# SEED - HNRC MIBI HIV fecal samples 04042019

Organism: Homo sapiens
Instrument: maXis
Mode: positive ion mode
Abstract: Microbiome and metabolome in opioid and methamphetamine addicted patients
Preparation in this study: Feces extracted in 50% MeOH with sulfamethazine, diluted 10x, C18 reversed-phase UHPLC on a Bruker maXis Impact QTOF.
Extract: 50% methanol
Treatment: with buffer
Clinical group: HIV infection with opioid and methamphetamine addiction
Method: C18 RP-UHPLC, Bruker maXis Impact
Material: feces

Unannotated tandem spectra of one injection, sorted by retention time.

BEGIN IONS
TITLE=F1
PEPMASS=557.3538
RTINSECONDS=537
93.073 1
121.069 1
147.085 1
177.132 1
233.196 1
311.195 1
407.212 1
419.252 1
421.194 1
451.236 1
507.304 1
509.248 1
551.336 1
557.352 100
END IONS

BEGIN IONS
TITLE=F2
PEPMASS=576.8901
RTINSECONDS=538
89.063 35
121.068 53
133.089 42
147.084 24
149.099 25
163.114 21
165.098 43
184.893 37
199.099 21
233.197 100
277.226 91
278.226 29
289.174 26
559.393 22
END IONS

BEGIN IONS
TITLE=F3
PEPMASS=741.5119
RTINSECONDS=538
133.090 2
149.140 2
226.260 2
268.284 5
493.323 2
738.622 2
741.511 100
END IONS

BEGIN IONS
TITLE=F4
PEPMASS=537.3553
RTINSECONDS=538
103.046 1
156.082 1
165.098 1
184.894 3
282.290 5
299.316 1
303.155 1
535.337 21
535.838 9
537.355 100
END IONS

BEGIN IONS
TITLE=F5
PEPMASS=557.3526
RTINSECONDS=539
80.950 1
121.069 1
128.960 1
147.086 1
165.095 1
184.895 1
233.196 2
267.006 1
281.061 1
407.214 1
463.283 1
507.312 1
509.251 1
557.353 100
END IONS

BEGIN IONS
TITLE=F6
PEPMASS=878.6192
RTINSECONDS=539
238.261 1
254.221 2
255.224 2
280.282 2
298.243 1
299.251 1
675.477 1
857.647 1
858.644 1
878.620 100
END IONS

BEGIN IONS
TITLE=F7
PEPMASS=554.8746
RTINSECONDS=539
121.070 28
165.094 33
207.040 24
223.069 37
226.053 24
233.197 100
242.851 26
277.229 24
355.077 31
END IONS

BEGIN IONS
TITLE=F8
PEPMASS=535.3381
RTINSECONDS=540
233.199 2
234.202 1
256.268 1
277.223 1
282.285 4
283.290 1
299.319 2
346.802 1
449.299 1
463.278 2
495.315 3
496.318 1
507.308 1
535.339 100
END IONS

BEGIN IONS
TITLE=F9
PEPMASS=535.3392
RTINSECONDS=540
121.069 2
133.090 1
165.098 2
184.894 3
233.199 2
277.225 3
282.287 4
360.775 1
463.285 3
465.228 2
495.315 16
496.320 4
497.317 2
535.338 100
END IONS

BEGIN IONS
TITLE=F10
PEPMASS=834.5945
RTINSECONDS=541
254.219 2
255.223 1
280.280 1
299.250 1
814.616 1
834.592 100
END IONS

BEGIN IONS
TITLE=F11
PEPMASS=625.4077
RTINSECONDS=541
289.953 1
331.961 2
393.980 3
413.988 2
415.985 2
456.000 2
476.008 2
478.003 5
540.019 13
541.024 2
558.030 4
622.045 100
623.048 23
625.410 17
END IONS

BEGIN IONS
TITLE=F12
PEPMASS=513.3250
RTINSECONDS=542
142.030 4
142.943 16
184.890 6
245.156 5
256.265 8
463.271 6
507.306 7
513.323 100
END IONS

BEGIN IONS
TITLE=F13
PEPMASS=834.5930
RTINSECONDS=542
254.220 2
255.220 1
277.225 1
280.284 1
361.243 1
814.623 1
831.573 1
834.591 100
END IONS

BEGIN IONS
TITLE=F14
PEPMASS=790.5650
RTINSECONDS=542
184.078 1
254.221 1
255.221 1
770.586 1
790.564 100
END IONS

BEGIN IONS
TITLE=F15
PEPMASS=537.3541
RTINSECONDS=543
142.031 2
184.895 2
185.896 1
282.287 5
283.287 1
495.315 6
496.316 2
535.341 10
535.836 6
537.352 100
END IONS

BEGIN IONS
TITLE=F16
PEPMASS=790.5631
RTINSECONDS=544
254.217 1
255.224 1
537.354 1
770.582 1
790.564 100
END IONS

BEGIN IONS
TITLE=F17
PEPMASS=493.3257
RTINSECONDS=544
287.160 1
491.310 3
491.809 5
493.327 100
END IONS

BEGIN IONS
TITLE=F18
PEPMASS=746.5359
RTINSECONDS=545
254.218 1
746.536 100
END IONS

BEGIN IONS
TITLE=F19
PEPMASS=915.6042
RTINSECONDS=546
133.091 1
226.261 3
233.201 1
268.283 9
269.284 1
277.222 2
278.229 1
282.839 1
340.804 1
379.255 1
746.533 1
911.656 1
912.644 1
915.604 100
END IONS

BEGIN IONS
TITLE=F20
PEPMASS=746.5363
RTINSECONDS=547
164.924 2
222.886 1
240.275 1
255.222 1
282.298 1
493.329 1
746.537 100
END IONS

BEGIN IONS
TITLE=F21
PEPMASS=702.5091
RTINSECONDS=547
702.509 100
END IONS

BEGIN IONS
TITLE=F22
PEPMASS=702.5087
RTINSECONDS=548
449.298 1
702.509 100
END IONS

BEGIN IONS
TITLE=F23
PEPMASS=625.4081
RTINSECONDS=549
164.925 1
331.962 1
393.984 2
413.987 1
415.983 2
456.000 2
476.007 2
478.001 5
540.021 13
541.022 2
558.031 4
622.044 100
623.048 25
625.408 15
END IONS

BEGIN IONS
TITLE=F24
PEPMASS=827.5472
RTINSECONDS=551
164.924 2
222.884 1
224.883 2
226.259 9
268.281 12
269.285 3
277.226 1
361.244 1
384.788 1
566.565 2
668.687 1
741.478 2
824.598 2
827.548 100
END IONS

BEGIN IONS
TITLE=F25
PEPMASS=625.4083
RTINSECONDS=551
164.925 2
331.961 2
393.983 3
413.989 2
415.983 2
455.999 3
476.005 3
478.002 5
540.020 13
541.022 3
558.030 4
622.044 100
623.047 27
625.408 17
END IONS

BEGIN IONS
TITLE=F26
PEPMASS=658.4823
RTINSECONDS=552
658.299 1
658.481 100
END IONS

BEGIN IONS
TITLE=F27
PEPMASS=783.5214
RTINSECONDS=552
117.097 1
233.196 2
266.290 3
267.295 4
268.280 2
308.313 4
309.317 5
464.300 2
524.517 3
697.441 2
779.644 3
780.539 2
780.660 3
783.520 100
END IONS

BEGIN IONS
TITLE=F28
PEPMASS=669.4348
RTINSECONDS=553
123.117 1
142.942 1
149.136 1
203.184 1
265.256 2
327.236 2
329.245 1
357.279 1
371.377 2
372.383 2
611.510 1
667.490 1
669.435 100
END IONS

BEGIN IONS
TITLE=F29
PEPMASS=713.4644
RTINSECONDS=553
142.941 3
164.925 11
222.885 2
262.257 5
304.844 3
309.276 3
311.261 2
319.242 2
337.263 3
339.269 3
710.517 9
711.518 4
713.461 100
END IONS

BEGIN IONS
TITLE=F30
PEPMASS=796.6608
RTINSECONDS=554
87.048 2
89.062 3
121.067 3
209.120 2
222.884 5
233.195 9
240.275 58
241.277 7
264.277 4
277.225 11
282.298 100
283.301 21
793.557 3
796.658 62
END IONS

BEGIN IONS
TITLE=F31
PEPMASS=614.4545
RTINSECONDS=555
80.950 2
128.958 2
164.925 3
225.051 2
327.234 2
611.465 2
614.455 100
END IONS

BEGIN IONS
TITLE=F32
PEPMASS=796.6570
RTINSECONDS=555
133.088 4
164.927 3
165.097 2
177.116 2
222.883 2
233.196 13
240.276 51
241.281 9
264.278 8
277.223 9
278.228 2
282.298 100
283.300 20
796.658 59
END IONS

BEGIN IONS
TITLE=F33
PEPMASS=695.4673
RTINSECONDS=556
135.122 2
142.941 2
158.086 2
201.166 2
216.927 1
264.856 2
321.264 2
340.280 1
395.266 2
414.312 5
415.311 3
678.606 1
693.511 2
695.467 100
END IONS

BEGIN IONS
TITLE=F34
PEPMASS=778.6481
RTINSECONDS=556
133.087 4
149.099 4
167.110 6
233.198 10
259.215 4
266.292 49
267.298 6
277.226 13
308.314 100
309.317 31
321.269 3
464.300 6
524.518 5
778.650 53
END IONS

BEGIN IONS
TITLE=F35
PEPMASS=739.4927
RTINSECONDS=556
142.942 7
164.924 15
242.853 6
304.272 49
306.285 27
346.799 5
414.306 9
427.334 10
497.305 5
653.415 10
736.547 6
739.492 100
END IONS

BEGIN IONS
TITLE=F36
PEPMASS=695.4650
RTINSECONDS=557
164.921 9
201.164 8
255.193 5
321.254 11
339.276 6
395.258 7
396.272 7
414.310 16
427.326 10
609.396 7
625.417 6
678.589 7
693.526 8
695.465 100
END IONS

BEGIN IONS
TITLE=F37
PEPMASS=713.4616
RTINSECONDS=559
158.085 4
161.137 4
201.169 6
215.185 8
321.265 9
322.269 7
339.275 20
340.277 4
414.310 51
415.314 16
536.518 8
710.178 8
711.189 4
713.460 100
END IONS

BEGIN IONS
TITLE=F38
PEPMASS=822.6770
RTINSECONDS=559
164.925 2
165.096 3
226.257 2
233.195 9
259.209 2
264.856 2
266.291 63
267.293 9
268.281 2
277.223 11
308.314 100
309.316 26
310.323 3
822.671 71
END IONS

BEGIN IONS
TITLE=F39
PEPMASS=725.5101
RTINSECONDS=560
184.077 1
254.292 5
255.292 2
296.314 2
567.490 2
669.445 2
722.609 3
723.542 2
725.511 100
END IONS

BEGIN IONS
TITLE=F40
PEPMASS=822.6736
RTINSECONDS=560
133.089 2
165.098 2
209.120 2
233.194 8
234.204 1
235.137 2
266.291 70
267.295 13
277.222 6
308.314 100
309.317 20
310.322 3
819.527 2
822.673 58
END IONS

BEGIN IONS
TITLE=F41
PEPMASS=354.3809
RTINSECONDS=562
151.043 3
284.301 37
285.303 15
354.382 100
END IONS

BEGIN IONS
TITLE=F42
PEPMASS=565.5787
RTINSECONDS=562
149.136 4
164.923 5
265.257 9
281.301 16
282.286 92
283.291 21
299.313 27
300.318 10
309.334 12
310.319 100
311.321 20
312.328 4
327.343 22
565.580 9
END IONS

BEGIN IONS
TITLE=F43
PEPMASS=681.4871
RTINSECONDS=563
142.942 7
184.892 2
312.301 2
326.320 2
327.318 2
342.774 2
520.522 4
537.523 3
538.531 28
539.534 12
540.541 2
678.519 2
679.549 2
681.486 100
END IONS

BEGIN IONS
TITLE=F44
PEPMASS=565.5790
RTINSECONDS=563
265.261 3
281.303 21
282.285 100
283.290 25
284.297 4
285.285 3
299.312 29
300.319 8
309.334 20
310.319 85
311.322 21
327.345 28
328.344 4
565.578 8
END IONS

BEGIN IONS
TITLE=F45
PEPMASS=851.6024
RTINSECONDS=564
227.206 7
228.208 1
277.221 2
294.302 2
713.476 1
848.556 2
848.650 2
851.602 100
END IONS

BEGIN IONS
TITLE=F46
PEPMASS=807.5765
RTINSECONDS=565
227.205 3
228.210 2
296.312 1
803.911 1
804.241 1
804.635 1
807.576 100
END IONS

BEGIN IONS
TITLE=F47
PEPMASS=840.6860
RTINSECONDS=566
87.045 2
147.084 2
177.113 2
209.123 2
233.194 9
240.274 39
241.277 6
277.221 10
282.298 100
283.301 20
680.500 2
697.559 2
702.486 2
840.685 61
END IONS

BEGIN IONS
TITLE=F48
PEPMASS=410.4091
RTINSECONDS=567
95.089 1
210.227 13
211.231 2
228.238 100
229.241 17
230.244 1
410.407 1
END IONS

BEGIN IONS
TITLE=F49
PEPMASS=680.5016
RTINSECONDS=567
142.942 4
149.135 3
309.263 5
355.274 7
358.290 9
359.288 4
430.311 3
536.525 8
537.521 4
538.534 26
539.541 10
540.530 5
678.453 3
680.502 100
END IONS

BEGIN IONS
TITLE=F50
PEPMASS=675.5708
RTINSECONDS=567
175.155 8
195.142 7
215.189 8
221.159 10
247.176 13
247.248 8
265.259 7
339.277 8
357.288 100
358.289 21
536.517 10
538.534 20
539.528 6
672.440 7
END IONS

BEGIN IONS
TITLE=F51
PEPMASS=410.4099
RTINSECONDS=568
81.072 1
83.088 1
95.087 1
109.105 1
210.226 13
211.229 2
228.238 100
229.242 14
END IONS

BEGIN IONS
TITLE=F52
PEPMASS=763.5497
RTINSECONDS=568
227.207 2
228.210 2
254.290 1
296.308 1
457.242 1
760.574 1
761.572 1
763.549 100
END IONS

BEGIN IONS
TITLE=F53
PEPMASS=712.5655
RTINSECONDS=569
158.085 14
209.134 14
227.207 49
264.275 66
265.279 15
319.249 14
337.259 34
339.274 20
412.297 36
414.312 100
415.315 31
518.507 18
536.516 16
710.575 24
END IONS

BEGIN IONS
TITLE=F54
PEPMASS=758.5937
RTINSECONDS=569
121.067 6
135.123 3
165.094 4
227.206 100
228.211 17
233.193 3
277.222 8
457.246 4
474.271 6
476.287 10
477.289 5
595.449 5
756.529 19
758.595 20
END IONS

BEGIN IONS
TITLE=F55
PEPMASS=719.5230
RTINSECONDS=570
227.205 1
228.208 1
252.275 2
264.275 9
265.280 2
282.285 1
506.508 1
518.504 3
519.510 1
536.517 2
537.516 1
698.573 1
716.583 1
719.523 100
END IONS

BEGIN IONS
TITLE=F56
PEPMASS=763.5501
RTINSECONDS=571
164.924 3
625.403 3
760.473 3
760.574 4
763.550 100
END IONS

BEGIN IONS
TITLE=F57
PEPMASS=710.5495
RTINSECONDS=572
145.105 17
149.135 16
245.159 20
309.264 89
310.269 32
319.250 14
337.261 58
338.263 18
355.272 100
356.276 27
412.295 29
414.310 16
430.305 59
431.309 21
END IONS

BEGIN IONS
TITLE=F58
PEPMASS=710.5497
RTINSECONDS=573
145.105 29
149.135 19
199.152 14
245.159 15
309.264 100
310.269 28
319.250 13
337.261 56
338.263 19
355.272 84
356.272 30
412.292 29
430.304 45
431.307 17
END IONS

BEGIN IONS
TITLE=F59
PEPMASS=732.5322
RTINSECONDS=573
268.308 2
310.328 2
339.273 1
357.287 3
359.298 1
452.285 1
453.293 1
657.496 1
670.445 1
729.464 1
729.547 1
730.444 2
730.537 4
732.534 100
END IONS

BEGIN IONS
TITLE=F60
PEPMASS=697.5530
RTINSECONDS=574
159.119 2
175.153 2
187.157 2
243.177 2
323.260 11
324.269 3
339.276 4
358.300 3
397.282 4
414.312 13
415.315 8
680.613 4
681.619 2
697.552 100
END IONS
